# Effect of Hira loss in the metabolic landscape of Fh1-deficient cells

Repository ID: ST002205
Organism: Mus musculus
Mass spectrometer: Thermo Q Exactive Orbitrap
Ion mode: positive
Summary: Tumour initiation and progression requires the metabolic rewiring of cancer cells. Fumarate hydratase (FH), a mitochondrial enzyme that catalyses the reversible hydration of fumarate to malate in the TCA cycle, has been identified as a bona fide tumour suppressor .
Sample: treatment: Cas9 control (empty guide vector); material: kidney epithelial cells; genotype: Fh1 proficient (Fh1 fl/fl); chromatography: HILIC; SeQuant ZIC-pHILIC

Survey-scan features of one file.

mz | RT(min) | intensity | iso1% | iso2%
494.768 | 17.00 | 8.2e5 | - | -
450.804 | 17.00 | 8.0e5 | - | -
472.786 | 17.00 | 6.3e5 | - | -
324.830 | 17.00 | 6.1e5 | - | -
368.819 | 17.00 | 4.2e5 | - | -
444.770 | 17.00 | 3.5e5 | - | -
138.919 | 17.00 | 3.5e5 | - | -
696.742 | 17.00 | 3.1e5 | - | -
742.768 | 17.00 | 3.1e5 | - | -
390.801 | 17.00 | 2.9e5 | - | -
718.723 | 17.00 | 2.7e5 | - | -
550.760 | 17.00 | 2.6e5 | - | -
286.874 | 17.00 | 2.3e5 | - | -
79.021 | 17.02 | 2.7e6 | - | -
344.840 | 17.02 | 1.4e6 | - | -
260.857 | 17.02 | 1.0e6 | - | -
382.795 | 17.02 | 6.5e5 | - | -
218.866 | 17.02 | 5.3e5 | - | -
444.795 | 17.02 | 5.2e5 | - | -
180.904 | 17.02 | 4.6e5 | - | -
404.777 | 17.02 | 4.6e5 | - | -
590.778 | 17.02 | 4.3e5 | - | -
528.778 | 17.02 | 4.3e5 | - | -
612.760 | 17.02 | 4.0e5 | - | -
466.778 | 17.02 | 3.2e5 | - | -
346.838 | 17.02 | 3.2e5 | - | -
430.820 | 17.02 | 2.6e5 | - | -
406.840 | 17.02 | 2.5e5 | - | -
300.850 | 17.02 | 2.4e5 | - | -
216.868 | 17.04 | 2.8e6 | - | -
178.873 | 17.04 | 1.4e6 | - | -
298.813 | 17.04 | 1.2e6 | - | -
338.805 | 17.04 | 5.4e5 | - | -
360.813 | 17.04 | 3.3e5 | - | -
144.923 | 17.04 | 2.9e5 | - | -
96.928 | 17.06 | 9.9e5 | - | -
325.177 | 17.06 | 9.6e5 | 20 | -
300.811 | 17.06 | 3.1e5 | - | -
368.958 | 17.06 | 2.5e5 | - | -
83.060 | 17.08 | 2.1e6 | - | -
198.923 | 17.08 | 9.2e5 | - | -
272.033 | 17.08 | 4.3e5 | - | -
90.091 | 17.10 | 1.1e6 | - | -
366.960 | 17.10 | 7.0e5 | - | -
243.980 | 17.12 | 1.7e6 | 8 | 16
288.007 | 17.12 | 4.2e5 | - | -
252.048 | 17.14 | 2.3e6 | 7 | -
364.963 | 17.14 | 6.8e5 | - | -
232.040 | 17.14 | 6.2e5 | - | -
79.021 | 17.18 | 2.6e6 | - | -
124.087 | 17.18 | 1.8e6 | - | -
157.170 | 17.18 | 5.9e5 | - | -
421.173 | 17.20 | 1.2e6 | - | -
83.060 | 17.23 | 2.0e6 | - | -
125.071 | 17.23 | 9.7e5 | - | -
147.168 | 17.25 | 1.1e6 | - | -
422.175 | 17.25 | 2.3e5 | - | -
144.982 | 17.31 | 2.3e6 | - | -
88.076 | 17.31 | 2.0e6 | - | -
124.087 | 17.31 | 2.0e6 | - | -
90.091 | 17.31 | 1.6e6 | - | -
72.081 | 17.31 | 5.7e5 | - | -
139.050 | 17.31 | 2.8e5 | - | -
168.113 | 17.31 | 2.6e5 | - | -
99.055 | 17.31 | 2.5e5 | - | -
166.097 | 17.33 | 1.5e6 | - | -
184.073 | 17.33 | 1.3e6 | - | -
125.071 | 17.33 | 1.2e6 | - | -
461.138 | 17.33 | 9.6e5 | - | -
189.113 | 17.33 | 8.4e5 | 14 | -
332.185 | 17.33 | 2.4e5 | - | -
129.138 | 17.35 | 1.3e6 | - | -
146.980 | 17.35 | 9.5e5 | - | -
89.107 | 17.35 | 6.3e5 | - | -
135.101 | 17.35 | 4.0e5 | - | -
247.166 | 17.35 | 3.8e5 | - | -
83.060 | 17.43 | 2.8e6 | - | -
143.040 | 17.43 | 4.3e5 | - | -
91.054 | 17.43 | 2.5e5 | - | -
709.932 | 17.45 | 2.9e5 | - | -
112.112 | 17.47 | 3.5e5 | - | -
175.119 | 17.49 | 5.1e5 | - | -
136.062 | 17.49 | 3.7e5 | - | -
90.091 | 17.51 | 1.6e6 | - | -
114.091 | 17.51 | 1.3e6 | - | -
111.117 | 17.51 | 1.0e6 | - | -
141.113 | 17.51 | 2.5e5 | - | -
92.071 | 17.53 | 3.3e5 | - | -
139.018 | 17.53 | 3.1e5 | - | -
147.076 | 17.53 | 2.9e5 | - | -
118.086 | 17.55 | 8.4e5 | - | -
231.133 | 17.55 | 3.2e5 | - | -
137.115 | 17.55 | 2.8e5 | - | -
212.075 | 17.55 | 2.3e5 | - | -
213.094 | 17.57 | 8.6e5 | - | -
83.060 | 17.59 | 2.2e6 | 7 | -
100.112 | 17.59 | 3.1e5 | - | -
207.124 | 17.59 | 3.0e5 | - | -
212.078 | 17.67 | 3.5e5 | - | -
164.930 | 17.69 | 4.3e5 | - | -
165.113 | 17.69 | 2.9e5 | - | -
275.258 | 17.71 | 2.3e5 | - | -
83.060 | 17.75 | 2.0e6 | - | -
129.139 | 17.75 | 1.2e6 | - | -
300.645 | 17.75 | 3.3e5 | - | -
213.123 | 17.81 | 3.4e5 | - | -
83.060 | 17.85 | 1.9e6 | - | -
118.086 | 17.85 | 9.9e5 | - | -
346.031 | 17.89 | 9.2e5 | 7 | -
177.054 | 17.89 | 3.6e5 | - | -
152.128 | 17.89 | 2.3e5 | - | -
124.087 | 17.91 | 1.8e6 | - | -
114.091 | 17.91 | 1.2e6 | - | -
139.050 | 17.91 | 2.5e5 | - | -
187.107 | 17.93 | 6.1e5 | - | -
140.011 | 17.93 | 3.0e5 | - | -
462.145 | 17.93 | 2.8e5 | 15 | -
128.082 | 17.94 | 3.0e5 | - | -
275.103 | 17.98 | 7.2e5 | - | -
236.073 | 18.02 | 1.2e6 | - | -
124.087 | 18.04 | 1.8e6 | - | -
158.165 | 18.04 | 3.9e5 | - | -
83.060 | 18.06 | 2.2e6 | - | -
212.081 | 18.06 | 7.2e5 | - | -
235.080 | 18.10 | 1.9e6 | - | -
212.084 | 18.10 | 1.7e6 | - | -
139.050 | 18.12 | 2.6e5 | - | -
124.087 | 18.16 | 1.7e6 | - | -
308.091 | 18.16 | 2.3e5 | - | -
83.060 | 18.18 | 2.4e6 | - | -
136.112 | 18.18 | 2.0e6 | - | -
88.076 | 18.18 | 2.0e6 | 6 | -
127.086 | 18.18 | 2.7e5 | - | -
618.071 | 18.24 | 2.9e5 | - | -
332.185 | 18.24 | 2.7e5 | - | -
388.253 | 18.28 | 2.5e5 | - | -
98.983 | 18.30 | 6.4e5 | - | -
212.077 | 18.32 | 3.8e5 | - | -
129.066 | 18.34 | 4.5e5 | - | -
161.092 | 18.34 | 2.6e5 | - | -
482.230 | 18.38 | 2.7e5 | - | -
272.146 | 18.40 | 2.9e5 | - | -
139.050 | 18.40 | 2.6e5 | - | -
198.124 | 18.42 | 3.2e5 | - | -
83.060 | 18.44 | 2.3e6 | - | -
88.076 | 18.44 | 2.2e6 | - | -
90.091 | 18.44 | 1.8e6 | - | -
74.097 | 18.44 | 1.6e6 | - | -
102.128 | 18.44 | 1.6e6 | 8 | -
114.091 | 18.44 | 1.2e6 | - | -
111.117 | 18.44 | 8.8e5 | 8 | -
113.071 | 18.44 | 7.7e5 | - | -
88.112 | 18.44 | 6.9e5 | - | -
114.066 | 18.44 | 3.4e5 | - | -
122.081 | 18.44 | 2.9e5 | - | -
399.144 | 18.44 | 2.8e5 | - | -
156.138 | 18.44 | 2.7e5 | - | -
360.047 | 18.46 | 3.2e5 | - | -
126.103 | 18.50 | 2.9e5 | - | -
88.076 | 18.52 | 1.9e6 | - | -
120.065 | 18.52 | 5.1e5 | - | -
156.077 | 18.52 | 2.4e5 | - | -
83.060 | 18.54 | 2.0e6 | - | -
130.086 | 18.56 | 2.9e5 | - | -
300.645 | 18.61 | 2.6e5 | - | -
357.252 | 18.65 | 3.0e5 | - | -
136.112 | 18.67 | 1.7e6 | - | -
220.182 | 18.69 | 2.7e5 | - | -
288.144 | 18.71 | 2.8e5 | - | -
370.233 | 18.75 | 2.6e5 | - | -
164.067 | 18.77 | 3.2e5 | - | -
397.183 | 18.77 | 2.3e5 | - | -
168.069 | 18.79 | 4.2e5 | - | -
226.107 | 18.79 | 2.8e5 | - | -
340.122 | 18.79 | 2.4e5 | - | -
83.060 | 18.83 | 1.9e6 | - | -
126.055 | 18.83 | 7.3e5 | - | -
376.059 | 18.83 | 2.6e5 | - | -
129.138 | 18.85 | 8.9e5 | - | -
339.620 | 18.85 | 7.0e5 | - | -
136.112 | 18.91 | 1.8e6 | - | -
414.259 | 18.91 | 2.4e5 | - | -
180.086 | 18.95 | 2.4e5 | - | -
98.983 | 18.97 | 6.9e5 | - | -
406.189 | 18.97 | 6.4e5 | 34 | -
445.665 | 18.97 | 3.6e5 | - | -
213.094 | 18.99 | 1.2e6 | - | -
212.112 | 18.99 | 5.0e5 | - | -
157.097 | 18.99 | 3.4e5 | - | -
88.076 | 19.01 | 1.8e6 | - | -
144.982 | 19.01 | 1.6e6 | - | -
212.060 | 19.01 | 2.3e5 | - | -
446.167 | 19.03 | 9.9e5 | - | -
372.065 | 19.03 | 6.8e5 | - | -
428.275 | 19.03 | 3.6e5 | 19 | -
149.071 | 19.03 | 3.3e5 | - | -
550.708 | 19.03 | 3.2e5 | - | -
658.247 | 19.05 | 3.7e5 | - | -
123.040 | 19.05 | 3.7e5 | - | -
212.070 | 19.05 | 2.8e5 | - | -
236.081 | 19.05 | 2.3e5 | - | -
109.076 | 19.07 | 3.5e5 | - | -
90.091 | 19.09 | 1.5e6 | - | -
291.640 | 19.13 | 2.4e5 | - | -
358.049 | 19.15 | 3.1e5 | - | -
432.279 | 19.19 | 2.4e5 | - | -
212.074 | 19.24 | 2.3e5 | - | -
88.076 | 19.26 | 1.6e6 | - | -
126.055 | 19.28 | 7.4e5 | - | -
656.251 | 19.30 | 2.2e6 | - | -
323.174 | 19.30 | 8.3e5 | - | -
374.062 | 19.30 | 6.9e5 | - | -
315.158 | 19.32 | 1.4e6 | 13 | -
243.137 | 19.32 | 3.5e5 | - | -
213.094 | 19.34 | 1.1e6 | - | -
212.127 | 19.34 | 2.3e5 | - | -
257.152 | 19.36 | 9.5e5 | 18 | -
657.254 | 19.36 | 6.4e5 | - | -
212.115 | 19.36 | 2.7e5 | - | -
270.148 | 19.38 | 1.4e6 | - | -
447.159 | 19.38 | 4.6e5 | 24 | -
380.173 | 19.40 | 2.5e5 | - | -
427.154 | 19.42 | 2.8e5 | - | -
101.071 | 19.54 | 2.8e6 | - | -
212.078 | 19.56 | 4.3e5 | - | -
405.172 | 19.56 | 2.2e5 | - | -
212.118 | 19.58 | 2.3e5 | - | -
344.227 | 19.60 | 3.0e5 | - | -
236.112 | 19.64 | 2.8e5 | - | -
425.177 | 19.66 | 3.8e5 | - | -
88.076 | 19.68 | 1.8e6 | - | -
74.097 | 19.68 | 1.5e6 | - | -
81.017 | 19.68 | 2.5e5 | - | -
196.080 | 19.70 | 3.2e5 | - | -
102.055 | 19.70 | 3.1e5 | - | -
380.173 | 19.70 | 2.3e5 | - | -
123.040 | 19.72 | 3.3e5 | - | -
212.059 | 19.76 | 2.6e5 | - | -
88.076 | 19.78 | 1.3e6 | - | -
382.200 | 19.78 | 8.8e5 | - | -
119.039 | 19.78 | 3.4e5 | - | -
212.129 | 19.78 | 2.3e5 | - | -
193.095 | 19.84 | 4.8e5 | - | -
98.983 | 19.89 | 5.3e5 | - | -
101.071 | 20.27 | 1.1e6 | - | -
280.121 | 20.27 | 2.3e5 | - | -
212.118 | 20.33 | 2.5e5 | - | -
101.071 | 20.35 | 1.3e6 | - | -
143.040 | 20.35 | 1.1e6 | - | -
144.065 | 20.35 | 4.6e5 | - | -
139.015 | 20.35 | 2.6e5 | - | -
95.060 | 20.45 | 2.3e6 | - | -
382.200 | 20.49 | 8.5e5 | 16 | -
257.152 | 20.49 | 7.1e5 | - | -
212.128 | 20.49 | 2.6e5 | - | -
656.251 | 20.51 | 1.4e6 | 34 | 18
428.275 | 20.51 | 4.3e5 | 25 | -
98.983 | 20.51 | 4.2e5 | - | -
212.103 | 20.53 | 1.7e6 | - | -
270.148 | 20.53 | 1.2e6 | 11 | -
323.174 | 20.53 | 7.1e5 | 20 | -
372.065 | 20.53 | 5.9e5 | - | -
374.062 | 20.53 | 5.0e5 | 12 | 36
550.708 | 20.55 | 2.5e5 | - | -
139.050 | 20.55 | 2.5e5 | - | -
212.075 | 20.57 | 4.5e5 | - | -
136.112 | 20.61 | 1.8e6 | - | -
213.094 | 20.61 | 1.3e6 | - | -
196.080 | 20.61 | 4.8e5 | - | -
212.109 | 20.62 | 9.3e5 | - | -
212.117 | 20.62 | 3.1e5 | - | -
212.127 | 20.62 | 2.3e5 | - | -
212.081 | 20.64 | 9.0e5 | - | -
243.137 | 20.64 | 3.7e5 | - | -
406.189 | 20.68 | 5.2e5 | - | -
88.076 | 20.70 | 1.8e6 | - | -
72.081 | 20.72 | 2.5e5 | - | -
445.666 | 20.72 | 2.3e5 | - | -
83.060 | 20.76 | 2.0e6 | - | -
135.101 | 20.76 | 3.6e5 | - | -
212.115 | 20.76 | 3.3e5 | - | -
287.221 | 20.78 | 2.6e6 | - | -
168.069 | 20.78 | 3.9e5 | - | -
300.645 | 20.78 | 2.4e5 | - | -
129.138 | 20.80 | 7.2e5 | - | -
195.088 | 20.80 | 6.3e5 | - | -
336.180 | 20.80 | 3.0e5 | - | -
399.144 | 20.80 | 2.3e5 | - | -
112.112 | 20.82 | 2.3e5 | - | -
406.222 | 20.84 | 2.4e5 | - | -
445.665 | 20.86 | 2.7e5 | - | -
199.108 | 20.86 | 2.4e5 | - | -
342.217 | 20.88 | 3.1e5 | - | -
110.060 | 20.88 | 2.4e5 | - | -
452.394 | 20.90 | 2.8e5 | - | -
124.087 | 20.92 | 1.8e6 | - | -
339.621 | 20.92 | 5.3e5 | - | -
200.173 | 20.92 | 5.1e5 | - | -
328.201 | 20.92 | 4.1e5 | - | -
172.133 | 20.92 | 3.0e5 | - | -
175.119 | 20.92 | 2.3e5 | - | -
305.251 | 20.94 | 1.3e6 | - | -
223.096 | 20.94 | 3.0e5 | - | -
237.196 | 20.94 | 2.9e5 | - | -
213.148 | 20.94 | 2.7e5 | - | -
259.190 | 20.94 | 2.4e5 | - | -
91.054 | 20.94 | 2.4e5 | - | -
212.112 | 20.96 | 4.6e5 | - | -
251.054 | 20.96 | 3.7e5 | - | -
147.076 | 20.96 | 2.4e5 | - | -
394.352 | 20.98 | 2.8e5 | - | -
124.087 | 21.00 | 2.9e6 | - | -
149.023 | 21.00 | 1.9e6 | 9 | -
288.225 | 21.00 | 4.9e5 | - | -
290.186 | 21.00 | 3.9e5 | - | -
247.226 | 21.00 | 3.7e5 | - | -
251.175 | 21.00 | 3.7e5 | - | -
252.048 | 21.00 | 3.7e5 | - | -
348.028 | 21.00 | 3.3e5 | - | -
180.159 | 21.00 | 2.9e5 | - | -
90.055 | 21.00 | 2.8e5 | - | -
354.206 | 21.00 | 2.5e5 | - | -
364.342 | 21.00 | 2.5e5 | - | -
408.367 | 21.00 | 2.5e5 | - | -
220.133 | 21.00 | 2.5e5 | - | -
350.326 | 21.00 | 2.5e5 | - | -
388.226 | 21.02 | 1.5e6 | 25 | -
261.159 | 21.02 | 4.0e5 | - | -
208.169 | 21.02 | 3.5e5 | - | -
205.086 | 21.02 | 3.3e5 | - | -
139.050 | 21.02 | 3.0e5 | - | -
279.159 | 21.04 | 1.8e6 | 16 | -
243.149 | 21.04 | 2.8e5 | - | -
198.185 | 21.04 | 2.6e5 | - | -
356.279 | 21.04 | 2.4e5 | - | -
228.195 | 21.06 | 4.8e5 | - | -
249.185 | 21.06 | 4.2e5 | - | -
166.086 | 21.06 | 2.2e5 | - | -
190.050 | 21.08 | 3.6e5 | - | -
294.206 | 21.08 | 2.7e5 | - | -
258.279 | 21.08 | 2.4e5 | - | -
200.201 | 21.12 | 2.7e5 | - | -
253.179 | 21.16 | 3.3e5 | - | -
220.169 | 21.17 | 8.2e5 | 17 | -
226.180 | 21.17 | 2.7e5 | - | -
212.128 | 21.17 | 2.4e5 | - | -
391.284 | 21.19 | 8.0e5 | 31 | -
202.180 | 21.19 | 3.7e5 | - | -
419.315 | 21.19 | 2.9e5 | 22 | -
124.087 | 21.21 | 2.8e6 | - | -
90.091 | 21.21 | 2.0e6 | - | -
74.097 | 21.21 | 1.6e6 | - | -
102.128 | 21.21 | 1.4e6 | 7 | -
536.165 | 21.21 | 1.2e6 | 55 | 33
113.071 | 21.21 | 1.0e6 | - | -
230.140 | 21.21 | 4.1e5 | - | -
92.071 | 21.21 | 3.9e5 | - | -
105.074 | 21.21 | 3.3e5 | - | -
81.017 | 21.21 | 2.4e5 | - | -
117.066 | 21.21 | 2.3e5 | - | -
156.077 | 21.23 | 2.4e5 | - | -
338.341 | 21.27 | 2.7e5 | - | -
139.050 | 21.29 | 3.5e5 | - | -
122.081 | 21.29 | 2.6e5 | - | -
610.183 | 21.37 | 1.2e6 | 54 | 41
250.988 | 21.39 | 5.4e5 | - | -
404.186 | 21.39 | 4.2e5 | - | -
79.021 | 21.41 | 2.7e6 | - | -
685.202 | 21.41 | 6.3e5 | - | -
680.479 | 21.43 | 2.5e5 | - | -
88.076 | 21.49 | 2.4e6 | - | -
686.200 | 21.51 | 4.5e5 | 47 | -
151.032 | 21.57 | 1.4e6 | - | -
684.202 | 21.63 | 1.0e6 | - | -
760.219 | 21.63 | 3.6e5 | 61 | -
759.221 | 21.65 | 4.2e5 | - | -
88.076 | 21.69 | 1.9e6 | - | -
212.081 | 21.69 | 4.7e5 | - | -
758.220 | 21.73 | 6.8e5 | - | -
832.239 | 21.75 | 3.7e5 | - | -
834.238 | 21.75 | 2.4e5 | - | -
833.240 | 21.88 | 3.0e5 | - | -
79.021 | 21.90 | 2.1e6 | - | -
79.021 | 22.02 | 2.2e6 | - | -
139.050 | 22.14 | 3.5e5 | - | -
242.284 | 22.24 | 2.5e5 | - | -
98.983 | 22.34 | 4.1e5 | - | -
214.253 | 22.41 | 3.7e5 | 20 | -
79.021 | 22.47 | 2.4e6 | - | -
304.299 | 22.77 | 6.4e5 | 23 | -
79.021 | 22.81 | 2.2e6 | - | -
228.268 | 22.81 | 2.1e6 | - | -
229.272 | 22.91 | 3.4e5 | - | -
88.076 | 22.93 | 2.4e6 | 5 | -
90.091 | 22.93 | 1.5e6 | - | -
187.225 | 22.93 | 2.5e5 | - | -
98.983 | 22.99 | 3.9e5 | - | -
139.050 | 22.99 | 3.7e5 | - | -
79.021 | 23.01 | 2.5e6 | - | -
79.021 | 23.06 | 1.9e6 | - | -
